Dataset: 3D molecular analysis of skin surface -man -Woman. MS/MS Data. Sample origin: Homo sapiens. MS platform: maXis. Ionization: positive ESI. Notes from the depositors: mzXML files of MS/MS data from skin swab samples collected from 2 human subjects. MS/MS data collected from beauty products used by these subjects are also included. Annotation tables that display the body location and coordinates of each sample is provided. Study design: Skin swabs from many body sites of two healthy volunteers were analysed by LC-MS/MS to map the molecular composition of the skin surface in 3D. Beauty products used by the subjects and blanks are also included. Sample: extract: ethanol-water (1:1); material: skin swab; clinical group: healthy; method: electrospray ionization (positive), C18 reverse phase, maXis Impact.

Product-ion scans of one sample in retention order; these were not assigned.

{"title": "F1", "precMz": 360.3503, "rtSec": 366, "x": [109.099,148.118,165.013,182.935,189.023,207.114,227.162,227.894,232.071,265.910,271.164,299.997,342.334,343.349,349.946,350.196,358.147,360.348], "I": [71,80,63,75,66,72,68,63,87,71,63,75,129,68,84,95,68,1000]}

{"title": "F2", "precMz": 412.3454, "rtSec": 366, "x": [146.093,175.102,186.188,271.217,281.251,295.191,301.222,353.266,370.672,393.224,395.275,409.810,410.215,410.268,410.324,410.368,410.751,412.341], "I": [45,59,62,46,45,50,80,74,46,55,73,58,49,52,57,46,82,1000]}

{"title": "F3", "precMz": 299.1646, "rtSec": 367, "x": [133.087,158.799,161.132,209.193,227.066,231.865,239.232,253.129,257.246,258.118,264.238,282.274,282.317,283.261,283.770,296.334,297.325,299.164], "I": [342,553,324,324,421,377,316,404,684,386,421,351,281,281,290,465,368,1000]}

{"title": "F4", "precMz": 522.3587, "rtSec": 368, "x": [125.005,127.081,166.065,173.012,184.076,184.103,223.098,231.126,265.148,305.242,309.716,315.137,433.247,449.258,451.234,468.212,511.288,522.354], "I": [395,163,144,169,207,157,160,166,151,147,151,147,157,210,169,169,147,1000]}

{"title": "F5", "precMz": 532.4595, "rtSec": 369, "x": [159.120,175.115,227.117,227.171,246.114,338.344,351.139,382.365,398.260,426.390,427.402,440.126,466.371,493.349,529.294,529.362,530.309,532.463], "I": [158,148,152,187,184,342,158,261,181,219,235,161,187,142,161,235,165,1000]}

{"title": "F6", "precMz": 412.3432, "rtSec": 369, "x": [96.095,132.117,144.103,200.134,266.758,295.228,295.974,310.308,317.001,336.030,339.783,350.214,353.269,354.274,393.303,394.322,410.331,412.342], "I": [57,68,51,59,62,59,68,46,62,46,52,46,136,47,46,46,87,1000]}

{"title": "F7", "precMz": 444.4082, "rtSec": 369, "x": [103.095,168.175,195.875,227.063,253.047,254.140,289.248,313.204,316.658,345.112,393.836,403.859,407.680,422.241,425.215,427.245,435.213,444.405], "I": [249,202,193,197,185,240,202,193,202,180,202,189,210,189,197,202,266,1000]}

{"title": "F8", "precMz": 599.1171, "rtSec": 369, "x": [177.167,227.210,292.993,327.223,329.210,413.276,418.206,464.228,465.065,483.247,533.309,561.363,562.835,568.710,578.136,578.988,597.012,599.115], "I": [125,185,130,146,120,115,120,127,122,108,120,110,132,125,170,146,137,1000]}

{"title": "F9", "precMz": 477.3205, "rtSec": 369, "x": [191.078,213.126,221.090,225.121,248.019,323.998,355.331,387.381,399.162,415.257,418.137,424.247,438.299,439.191,456.300,460.898,475.305,477.316], "I": [174,203,190,198,178,194,178,186,178,182,244,211,174,227,174,207,314,1000]}

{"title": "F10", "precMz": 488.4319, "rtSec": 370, "x": [145.106,176.977,199.130,205.160,227.201,265.135,297.273,308.124,336.081,344.100,346.200,357.202,395.010,397.442,400.180,426.982,427.319,488.429], "I": [208,213,242,217,227,242,222,237,261,213,232,246,232,232,261,227,232,1000]}

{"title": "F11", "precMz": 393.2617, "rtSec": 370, "x": [149.096,157.083,172.102,179.141,221.034,225.862,231.166,233.070,264.020,273.029,311.115,329.055,335.198,359.229,368.934,382.209,391.239,393.259], "I": [314,358,380,358,365,307,343,438,372,343,372,299,299,299,380,321,387,1000]}

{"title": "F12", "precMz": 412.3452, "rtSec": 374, "x": [109.101,111.009,242.165,244.049,245.250,275.256,277.219,281.005,292.734,295.191,310.319,353.264,369.175,389.217,397.299,410.172,410.242,412.341], "I": [50,56,49,54,52,50,52,51,50,62,66,113,50,54,63,64,66,1000]}

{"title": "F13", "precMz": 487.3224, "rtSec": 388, "x": [189.107,220.974,239.149,257.250,292.850,307.133,319.296,333.099,341.337,365.147,407.338,408.341,419.856,450.938,469.365,485.284,485.791,487.319], "I": [85,106,326,195,85,90,85,150,94,130,1000,370,96,106,101,205,85,565]}

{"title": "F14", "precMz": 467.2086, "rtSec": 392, "x": [126.080,140.148,171.104,240.227,242.958,317.919,331.220,339.189,347.185,383.156,385.296,397.251,421.742,427.269,449.700,464.306,465.305,467.205], "I": [124,154,177,137,164,124,141,127,177,244,157,161,127,151,181,288,348,1000]}

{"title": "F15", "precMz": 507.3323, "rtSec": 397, "x": [99.058,135.085,173.038,202.959,210.109,245.138,263.198,277.148,309.270,319.700,367.311,403.372,433.206,491.534,504.428,505.240,505.302,507.330], "I": [33,37,36,30,33,34,34,30,47,34,52,37,36,33,46,32,31,1000]}

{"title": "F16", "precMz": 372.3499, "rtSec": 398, "x": [106.086,142.835,150.028,231.160,235.162,235.247,239.207,256.101,283.264,311.295,312.301,329.246,351.191,353.219,369.256,370.216,370.369,372.347], "I": [53,52,48,63,55,49,55,47,74,103,106,51,52,48,47,75,73,1000]}

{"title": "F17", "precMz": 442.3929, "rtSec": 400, "x": [96.043,113.131,141.973,188.108,243.135,250.180,258.156,279.123,281.242,303.194,309.277,310.129,333.197,345.116,352.703,409.144,440.376,442.389], "I": [58,54,59,57,50,52,48,48,58,58,264,48,53,61,49,59,81,1000]}

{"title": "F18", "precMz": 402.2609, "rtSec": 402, "x": [133.098,134.108,169.198,173.070,213.161,277.185,296.252,331.068,358.196,370.262,391.271,399.307,399.746,400.282,400.311,400.345,400.383,402.258], "I": [110,115,125,154,133,130,117,117,120,149,128,235,151,162,295,117,177,1000]}

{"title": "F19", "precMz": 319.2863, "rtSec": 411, "x": [116.062,151.098,160.917,168.033,199.940,221.131,231.053,275.160,275.216,300.259,300.884,317.204,317.316], "I": [302,419,382,382,51,368,191,368,265,257,279,1000,213]}

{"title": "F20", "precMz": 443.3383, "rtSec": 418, "x": [102.091,131.928,133.087,144.089,151.007,191.177,219.118,227.126,253.175,255.232,256.241,375.689,419.771,421.268,441.186,441.253,441.331,443.334], "I": [36,33,38,36,35,40,39,38,36,55,33,35,40,43,84,48,41,1000]}

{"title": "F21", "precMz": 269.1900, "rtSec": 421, "x": [98.994,100.968,105.069,109.074,155.094,159.122,165.072,169.103,185.149,207.148,208.922,211.149,223.051,227.051,229.161,230.222,253.189,269.187], "I": [262,256,281,305,232,232,305,268,281,256,299,311,238,281,232,256,281,1000]}

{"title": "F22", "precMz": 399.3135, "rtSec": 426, "x": [129.077,182.212,207.232,212.073,221.798,243.135,291.234,310.308,311.290,317.164,324.256,329.943,353.144,353.222,382.158,397.220,397.248,397.724], "I": [641,526,526,641,513,526,551,436,628,462,538,564,436,680,615,487,1000,680]}

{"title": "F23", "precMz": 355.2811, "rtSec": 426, "x": [98.038,131.092,135.133,172.126,214.092,241.948,246.231,252.000,264.782,270.316,296.283,297.215,313.298,317.192,331.297,336.814,353.404,355.282], "I": [46,57,53,54,63,64,53,38,53,40,39,41,49,45,42,39,42,1000]}

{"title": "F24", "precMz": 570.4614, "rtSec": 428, "x": [145.027,221.028,227.255,229.918,295.198,343.203,427.203,442.990,476.342,504.971,508.358,513.265,544.582,553.431,566.865,568.337,568.657,570.464], "I": [512,362,378,394,378,362,386,417,417,402,386,409,441,1000,362,386,496,449]}

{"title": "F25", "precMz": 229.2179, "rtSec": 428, "x": [91.058,103.074,103.091,109.099,117.089,119.094,125.095,132.085,137.130,145.123,149.130,156.094,170.085,172.173,188.023,189.162,198.112,229.216], "I": [120,169,120,122,125,120,120,122,166,125,105,108,152,178,111,125,114,1000]}

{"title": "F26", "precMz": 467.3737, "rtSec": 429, "x": [117.093,159.105,177.113,196.084,200.061,217.104,271.279,283.179,288.152,315.292,324.203,351.235,409.466,434.711,463.294,464.953,465.378,467.372], "I": [133,138,169,138,123,141,131,285,136,220,123,182,128,138,126,159,382,1000]}

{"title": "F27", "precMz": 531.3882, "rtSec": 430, "x": [133.105,133.866,189.168,203.098,301.177,375.303,376.175,387.268,388.302,401.208,413.256,480.787,481.246,494.428,512.395,528.297,529.351,531.386], "I": [54,49,55,55,61,50,64,68,56,64,53,74,50,72,54,50,79,1000]}

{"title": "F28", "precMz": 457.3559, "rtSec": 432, "x": [84.006,149.132,173.130,195.132,245.122,249.077,270.254,273.150,286.024,338.387,347.004,395.298,400.312,437.278,454.482,455.267,455.318,455.420], "I": [608,1000,658,595,494,608,608,557,595,658,582,506,595,620,620,785,570,570]}

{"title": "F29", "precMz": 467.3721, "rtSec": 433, "x": [121.098,157.086,177.117,185.049,210.043,231.126,243.295,259.245,267.786,270.316,281.048,283.174,330.243,369.324,408.331,450.266,453.306,467.370], "I": [80,112,104,75,77,80,90,82,74,89,74,89,87,77,77,75,95,1000]}

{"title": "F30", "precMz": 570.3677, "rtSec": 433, "x": [143.142,240.138,283.097,297.281,306.276,311.287,439.136,506.439,537.360,540.784,545.250,546.310,567.861,567.896,568.159,568.357,568.463,570.365], "I": [166,138,153,153,166,251,141,193,160,135,144,169,172,138,190,251,199,1000]}

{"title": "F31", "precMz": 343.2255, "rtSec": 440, "x": [98.978,111.082,133.098,157.041,158.077,184.065,231.156,240.239,282.310,291.962,296.091,300.197,310.280,324.357,340.392,341.272,341.391,343.225], "I": [145,103,142,140,74,97,188,131,97,97,117,131,140,105,105,165,436,1000]}

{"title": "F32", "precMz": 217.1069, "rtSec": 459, "x": [95.018,127.865,147.078,147.883,171.820,173.033,195.137,197.818,213.789,215.097,217.106], "I": [97,80,110,124,117,97,14,80,94,99,1000]}

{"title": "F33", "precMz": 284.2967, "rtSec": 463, "x": [105.130,114.087,121.126,124.008,171.098,203.050,217.110,232.168,243.231,263.766,265.174,265.248,271.187,282.190,284.298], "I": [111,141,30,60,123,93,123,87,135,99,87,117,90,93,1000]}

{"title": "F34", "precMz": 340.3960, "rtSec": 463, "x": [115.071,124.979,249.174,267.275,272.141,279.189,299.139,301.218,303.315,311.185,321.313,323.300,326.079,338.108,338.178,338.331,340.395], "I": [41,68,37,59,89,89,76,72,85,79,111,54,81,59,35,52,1000]}

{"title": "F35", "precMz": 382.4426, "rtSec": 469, "x": [111.066,238.905,240.153,240.270,268.304,270.312,295.199,296.207,298.338,298.359,300.935,313.198,314.878,356.273,360.247,367.330,380.420,382.440], "I": [50,60,49,55,44,52,52,66,53,54,45,67,43,51,49,82,163,1000]}

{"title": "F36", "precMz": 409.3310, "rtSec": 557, "x": [135.023,150.042,165.065,199.893,271.022,325.206,339.208,340.129,340.367,341.110,343.300,368.395,369.385,406.286,407.260,407.382,407.442,409.328], "I": [402,598,402,480,1000,372,333,363,363,323,372,343,471,441,500,323,392,412]}

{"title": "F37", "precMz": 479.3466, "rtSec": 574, "x": [148.979,217.119,226.206,238.826,270.981,304.117,311.930,370.744,405.148,461.202,461.402,476.513,476.825,477.148,477.241,477.282,477.526,479.342], "I": [91,64,76,82,64,122,67,66,84,67,80,86,102,73,97,91,66,1000]}

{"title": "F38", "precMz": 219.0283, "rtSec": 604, "x": [105.974,107.048,132.101,145.003,148.965,214.126,217.072,217.106,217.192], "I": [126,88,103,44,144,103,79,1000,35]}

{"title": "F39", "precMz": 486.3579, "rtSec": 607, "x": [110.971,112.940,222.898,226.956,306.965,329.336,331.952,351.265,352.882,352.912,353.944,364.920,435.195,442.940,483.260,483.365,484.261,484.753], "I": [677,484,645,548,468,548,694,1000,565,823,484,532,613,742,661,645,887,500]}
